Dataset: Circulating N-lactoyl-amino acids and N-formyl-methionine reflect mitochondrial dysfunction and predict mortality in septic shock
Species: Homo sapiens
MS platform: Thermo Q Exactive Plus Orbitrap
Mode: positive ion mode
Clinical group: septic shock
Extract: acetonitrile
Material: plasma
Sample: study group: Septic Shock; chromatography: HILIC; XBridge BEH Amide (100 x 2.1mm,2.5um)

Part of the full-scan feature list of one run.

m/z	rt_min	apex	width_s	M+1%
554.393	1.72	3.3e5	5	-
603.256	1.72	3.0e5	6	-
528.309	1.72	2.7e5	6	-
124.083	1.72	1.6e5	5	-
114.037	1.72	1.3e5	6	-
502.293	1.74	1.3e6	6	28
508.340	1.74	2.2e5	5	-
211.111	1.74	2.0e5	9	-
494.324	1.76	1.8e6	7	29
482.324	1.76	6.9e5	6	22
482.360	1.76	6.2e5	6	-
184.060	1.76	5.8e5	10	-
480.309	1.76	5.3e5	6	22
144.982	1.76	4.2e5	13	-
146.980	1.76	2.1e5	13	-
365.232	1.78	1.6e6	13	-
301.096	1.78	8.6e5	12	17
147.055	1.78	6.0e5	11	-
201.044	1.78	2.9e5	11	-
330.264	1.78	2.1e5	7	-
313.096	1.78	1.9e5	11	-
369.351	1.78	1.7e5	10	-
874.785	1.78	1.4e5	23	62
195.113	1.78	1.3e5	11	-
261.090	1.78	1.2e5	12	-
872.769	1.78	1.2e5	17	-
337.142	1.78	1.1e5	18	-
249.135	1.78	1.1e5	11	-
478.293	1.80	5.4e5	7	27
141.066	1.80	1.4e5	19	-
167.070	1.80	1.3e5	13	-
127.050	1.80	1.1e5	14	-
145.076	1.80	1.1e5	23	-
864.250	1.80	1.0e5	13	-
282.064	1.80	9.9e4	11	-
294.155	1.80	8.4e4	7	-
154.086	1.80	8.0e4	24	-
80.050	1.82	6.7e5	49	-
454.292	1.82	3.5e5	7	28
100.087	1.82	2.6e5	10	-
127.112	1.82	1.8e5	12	-
414.321	1.82	1.1e5	7	-
358.278	1.82	1.1e5	6	-
153.102	1.82	1.0e5	10	-
400.342	1.84	9.4e5	7	33
398.326	1.84	5.3e5	6	24
214.144	1.84	5.2e5	12	12
132.102	1.84	4.2e5	13	-
144.102	1.84	3.4e5	10	-
468.309	1.84	2.7e5	7	-
111.055	1.84	2.0e5	13	-
904.590	1.84	1.6e5	10	-
848.255	1.84	1.4e5	17	-
169.097	1.84	1.3e5	12	-
179.118	1.84	1.2e5	12	-
190.053	1.84	1.2e5	8	-
677.550	1.84	1.1e5	6	-
230.139	1.84	1.1e5	19	-
215.103	1.84	1.0e5	14	-
97.040	1.84	9.8e4	35	-
723.540	1.84	9.4e4	13	-
131.118	1.84	8.7e4	11	-
86.060	1.86	1.3e6	10	-
451.112	1.86	5.0e5	8	19
141.102	1.86	3.8e5	11	-
161.071	1.86	3.5e5	11	-
251.139	1.86	2.3e5	12	-
339.201	1.86	1.9e5	16	-
122.058	1.86	1.5e5	7	-
214.053	1.86	1.2e5	11	-
100.624	1.86	1.2e5	8	-
674.531	1.86	1.2e5	6	-
82.065	1.86	1.1e5	13	-
725.556	1.86	1.1e5	20	-
99.532	1.86	1.1e5	10	-
394.295	1.86	9.9e4	11	-
333.075	1.86	9.5e4	12	-
245.197	1.86	9.1e4	6	-
297.101	1.86	8.8e4	11	-
507.032	1.86	8.4e4	10	-
225.999	1.88	1.1e6	18	9
192.159	1.88	5.1e5	12	13
289.158	1.88	3.1e5	8	-
361.183	1.88	2.9e5	11	-
246.068	1.88	2.8e5	11	-
372.311	1.88	2.5e5	8	-
396.311	1.88	1.7e5	5	-
204.069	1.88	1.2e5	8	-
188.092	1.88	8.9e4	12	-
129.102	1.88	8.3e4	13	-
100.072	1.90	7.3e5	10	-
126.012	1.90	5.1e5	13	-
213.098	1.90	4.5e5	12	-
212.128	1.90	2.9e5	17	-
330.246	1.90	2.7e5	11	-
100.041	1.90	2.4e5	7	-
504.038	1.90	1.9e5	14	-
434.311	1.90	1.5e5	12	-
287.066	1.90	1.2e5	12	-
227.060	1.90	1.1e5	11	-
129.066	1.92	1.6e6	10	6
297.138	1.92	9.4e5	14	13
87.055	1.92	9.0e5	10	-
370.295	1.92	8.4e5	14	-
76.022	1.92	4.6e5	12	-
140.082	1.92	3.3e5	10	-
212.072	1.92	2.2e5	12	-
762.233	1.92	2.2e5	10	41
97.065	1.92	1.9e5	11	-
218.092	1.92	1.7e5	16	-
235.148	1.92	1.7e5	10	-
267.052	1.92	1.6e5	11	-
100.112	1.92	1.5e5	82	-
369.283	1.92	1.4e5	13	-
520.176	1.92	1.3e5	23	-
303.123	1.92	1.1e5	7	-
397.160	1.92	1.1e5	11	-
198.033	1.92	9.0e4	11	-
199.001	1.94	4.6e5	56	-
126.066	1.94	4.3e5	18	-
158.060	1.94	4.1e5	13	-
171.113	1.94	2.0e5	16	-
157.076	1.94	1.8e5	13	-
240.180	1.94	1.8e5	8	-
188.128	1.94	1.4e5	11	-
178.090	1.94	1.2e5	12	-
90.091	1.94	1.2e5	83	-
76.076	1.94	1.0e5	12	-
157.975	1.94	9.6e4	48	-
392.279	1.94	8.2e4	10	-
540.152	1.96	1.2e6	23	28
132.044	1.96	4.7e5	22	-
242.150	1.96	3.6e5	7	-
284.178	1.96	2.3e5	10	-
284.207	1.96	2.2e5	12	-
177.112	1.96	1.1e5	8	-
372.259	1.96	9.8e4	12	-
184.170	1.96	9.4e4	6	-
379.172	1.96	8.7e4	6	-
365.157	1.96	8.5e4	13	-
256.175	1.98	1.2e6	13	11
125.107	1.98	8.0e5	4	-
327.201	1.98	6.8e5	14	17
130.065	1.98	2.8e5	13	-
143.075	1.98	2.6e5	6	-
692.250	1.98	2.4e5	11	42
328.232	1.98	2.3e5	12	-
371.227	1.98	2.1e5	12	-
225.069	1.98	2.0e5	13	-
125.071	1.98	1.9e5	52	-
123.055	1.98	1.8e5	11	-
289.248	1.98	1.5e5	22	-
217.104	1.98	1.4e5	10	-
143.073	1.98	1.3e5	10	-
148.097	1.98	1.2e5	11	-
305.157	1.98	1.1e5	11	-
415.254	1.98	8.3e4	12	-
409.183	1.98	8.2e4	12	-
258.066	1.98	7.8e4	13	-
556.126	2.00	3.7e5	24	-
143.087	2.00	3.0e5	11	-
317.161	2.00	2.8e5	8	21
133.086	2.00	1.6e5	12	-
135.092	2.00	1.0e5	17	-
261.131	2.00	1.0e5	12	-
359.135	2.00	8.9e4	19	-
283.175	2.02	1.5e6	13	-
115.050	2.02	6.6e5	20	-
376.096	2.02	5.9e5	30	19
181.037	2.02	3.8e5	11	-
160.108	2.02	3.0e5	10	-
98.060	2.02	2.0e5	7	-
89.060	2.02	1.7e5	13	-
227.175	2.02	1.6e5	11	-
608.385	2.02	1.5e5	19	-
398.078	2.02	1.5e5	19	-
285.156	2.02	1.5e5	8	-
320.124	2.02	1.1e5	28	-
818.222	2.02	9.9e4	16	-
195.110	2.02	9.5e4	7	-
226.093	2.02	8.3e4	11	-
281.107	2.02	8.3e4	13	-
608.280	2.02	8.0e4	22	-
476.306	2.04	1.6e6	17	24
125.107	2.04	1.6e6	11	-
151.097	2.04	8.6e5	11	8
307.138	2.04	6.6e5	10	14
230.186	2.04	6.5e5	14	12
186.126	2.04	4.1e5	13	-
144.079	2.04	4.0e5	12	-
302.215	2.04	3.6e5	25	19
564.359	2.04	3.1e5	20	33
323.042	2.04	2.3e5	19	-
349.184	2.04	2.2e5	11	-
339.016	2.04	1.7e5	18	-
258.218	2.04	1.4e5	13	-
101.071	2.04	1.2e5	14	-
216.171	2.04	1.1e5	12	-
96.044	2.04	9.8e4	10	-
223.054	2.04	9.2e4	19	-
243.182	2.06	1.4e6	14	11
346.118	2.06	3.3e5	17	-
223.084	2.06	2.8e5	13	-
168.123	2.06	2.2e5	12	-
252.179	2.06	2.1e5	17	-
231.182	2.06	1.3e5	19	-
167.118	2.06	1.1e5	12	-
185.213	2.08	8.9e4	11	-
207.110	2.10	1.3e6	14	11
303.056	2.10	3.6e5	19	-
98.060	2.10	1.9e5	17	-
185.140	2.10	1.5e5	5	-
225.123	2.10	1.4e5	16	-
162.113	2.10	9.1e4	17	-
435.101	2.10	8.1e4	25	-
87.063	2.10	7.7e4	13	-
251.175	2.12	1.4e6	17	-
212.118	2.12	1.3e6	17	13
244.191	2.12	1.0e6	22	12
226.180	2.12	7.9e5	20	18
185.122	2.12	3.8e5	12	-
142.086	2.12	3.2e5	16	-
266.173	2.12	1.2e5	22	-
126.111	2.12	1.1e5	12	-
217.166	2.12	8.5e4	10	-
228.134	2.12	7.9e4	16	-
463.232	2.14	1.7e5	28	36
85.076	2.14	9.2e4	11	-
153.057	2.16	3.8e5	12	-
170.081	2.16	2.2e5	11	-
235.057	2.16	2.0e5	13	-
131.118	2.16	1.8e5	13	-
627.253	2.16	7.8e4	24	-
137.063	2.16	7.6e4	10	-
75.055	2.18	1.8e6	10	-
195.113	2.18	6.2e5	12	11
258.112	2.18	2.7e5	24	23
181.095	2.18	2.4e5	11	-
274.119	2.18	1.9e5	13	-
313.133	2.18	1.8e5	11	-
134.060	2.18	1.7e5	10	-
232.100	2.18	1.3e5	12	-
101.035	2.18	1.1e5	11	-
333.144	2.18	8.9e4	15	-
104.071	2.20	1.7e6	10	4
116.071	2.20	1.6e6	10	6
153.059	2.20	1.1e6	11	-
220.060	2.20	9.1e5	11	13
428.069	2.20	8.4e5	18	19
568.340	2.20	6.5e5	26	37
194.104	2.20	5.9e5	11	-
261.065	2.20	4.0e5	29	-
271.180	2.20	3.9e5	13	25
123.047	2.20	3.7e5	11	-
182.096	2.20	2.2e5	17	-
200.997	2.20	1.9e5	64	-
134.081	2.20	1.4e5	11	-
109.052	2.20	1.3e5	13	-
105.037	2.20	1.1e5	10	-
248.064	2.20	1.1e5	11	-
414.322	2.20	9.6e4	21	-
384.079	2.20	9.0e4	18	-
99.044	2.20	8.5e4	14	-
249.135	2.20	8.3e4	10	-
227.139	2.22	8.3e5	13	10
479.240	2.22	4.7e5	19	26
226.082	2.22	4.0e5	12	-
546.355	2.22	4.0e5	28	29
229.155	2.22	3.7e5	16	16
167.074	2.22	3.1e5	11	-
510.355	2.22	2.6e5	18	28
194.092	2.22	2.6e5	11	-
482.360	2.22	2.5e5	24	26
570.356	2.22	2.2e5	24	32
508.376	2.22	2.1e5	22	-
110.060	2.22	1.5e5	13	-
153.050	2.22	1.5e5	12	-
379.187	2.22	1.3e5	20	-
251.049	2.22	9.7e4	19	-
124.897	2.22	7.7e4	14	-
211.108	2.24	1.5e6	11	10
154.063	2.24	1.2e6	8	9
169.097	2.24	8.3e5	19	10
494.324	2.24	8.2e5	22	27
130.159	2.24	5.9e5	14	-
153.045	2.24	2.4e5	12	-
670.229	2.24	2.2e5	11	46
164.074	2.24	2.2e5	11	-
566.322	2.24	1.8e5	16	-
108.044	2.24	1.7e5	5	-
153.089	2.24	1.4e5	16	-
528.309	2.24	1.1e5	19	-
153.086	2.24	1.1e5	18	-
335.198	2.24	8.4e4	24	-
341.252	2.24	8.2e4	17	-
122.024	2.24	7.9e4	8	-
200.128	2.24	7.7e4	18	-
492.191	2.26	1.8e5	32	-
152.040	2.26	7.7e4	10	-
167.056	2.28	2.8e5	13	-
496.370	2.28	1.5e5	16	-
295.122	2.28	1.1e5	13	-
126.895	2.28	1.1e5	17	-
991.672	2.28	9.1e4	18	61
537.293	2.28	7.9e4	16	-
124.076	2.30	1.1e6	6	9
108.044	2.30	5.6e5	11	-
328.248	2.30	4.8e5	23	20
340.248	2.30	3.0e5	23	-
482.324	2.30	3.0e5	23	31
241.093	2.30	2.9e5	15	-
501.222	2.30	1.9e5	27	35
267.145	2.30	1.7e5	14	-
517.196	2.30	1.5e5	25	34
499.348	2.30	1.5e5	19	-
471.197	2.30	1.4e5	16	-
112.076	2.30	1.3e5	11	-
141.066	2.30	1.3e5	14	-
658.287	2.30	1.0e5	20	-
189.038	2.30	1.0e5	12	-
135.055	2.30	9.6e4	12	-
211.119	2.30	8.9e4	10	-
243.134	2.30	8.4e4	22	-
246.181	2.32	6.1e5	12	13
542.322	2.32	5.6e5	19	37
141.102	2.32	3.2e5	12	-
153.129	2.32	3.0e5	7	-
554.393	2.32	2.6e5	8	22
153.004	2.32	1.8e5	17	-
176.045	2.32	1.1e5	11	-
478.329	2.32	1.1e5	8	-
276.199	2.32	1.1e5	16	-
175.040	2.34	9.1e4	6	-
223.105	2.36	1.5e6	27	9
123.092	2.36	4.2e5	13	-
92.050	2.36	1.8e5	11	-
104.107	2.36	1.7e5	14	-
558.295	2.36	1.1e5	14	-
140.071	2.36	8.3e4	13	-
259.177	2.38	1.8e6	12	13
124.076	2.38	1.2e6	6	-
218.150	2.38	5.1e5	12	13
526.293	2.38	4.8e5	23	32
534.296	2.38	4.8e5	12	26
214.119	2.38	3.1e5	13	-
239.079	2.38	1.5e5	27	-
194.081	2.38	1.4e5	13	-
96.044	2.38	9.5e4	28	-
182.079	2.38	9.5e4	17	-
212.128	2.38	8.2e4	15	-
548.275	2.38	8.2e4	16	-
191.022	2.40	7.0e5	12	8
151.062	2.40	6.9e5	11	10
502.293	2.40	5.6e5	23	29
274.184	2.40	2.6e5	22	-
468.309	2.40	2.3e5	23	26
324.126	2.40	1.4e5	15	-
162.055	2.40	1.2e5	18	-
263.075	2.40	7.6e4	11	-
148.097	2.42	8.8e5	10	8
177.112	2.42	4.1e5	13	11
85.040	2.42	3.1e5	11	-
480.309	2.42	2.3e5	21	24
251.077	2.42	2.2e5	9	-
199.094	2.42	2.1e5	12	-
338.232	2.42	1.9e5	25	24
137.046	2.42	1.8e5	10	-
170.079	2.42	1.7e5	7	-
103.039	2.42	1.4e5	13	-
104.992	2.42	1.4e5	18	-
145.061	2.42	1.3e5	10	-
178.086	2.42	1.2e5	15	-
269.059	2.42	1.2e5	21	-
119.086	2.42	1.0e5	13	-
516.306	2.42	9.4e4	10	-
524.275	2.42	9.2e4	11	-
208.101	2.42	8.1e4	7	-
226.107	2.42	7.6e4	12	-
167.079	2.44	1.3e6	4	-
157.097	2.44	1.2e6	7	7
112.051	2.44	6.4e5	9	-
95.024	2.44	5.6e5	9	-
478.293	2.44	3.5e5	24	28
115.087	2.44	3.4e5	9	-
87.055	2.44	2.9e5	12	-
454.293	2.44	2.5e5	23	28
129.066	2.44	1.9e5	10	-
148.072	2.44	1.6e5	12	-
212.078	2.44	1.5e5	10	-
185.092	2.44	1.5e5	9	-
88.039	2.44	1.4e5	12	-
229.086	2.44	1.4e5	16	-
231.084	2.44	1.4e5	12	-
190.155	2.44	1.4e5	6	-
311.070	2.44	1.1e5	21	-
113.035	2.44	1.1e5	9	-
204.087	2.44	1.0e5	11	-
156.077	2.44	8.2e4	15	-
128.071	2.46	7.4e5	12	8
109.032	2.46	2.4e5	6	-
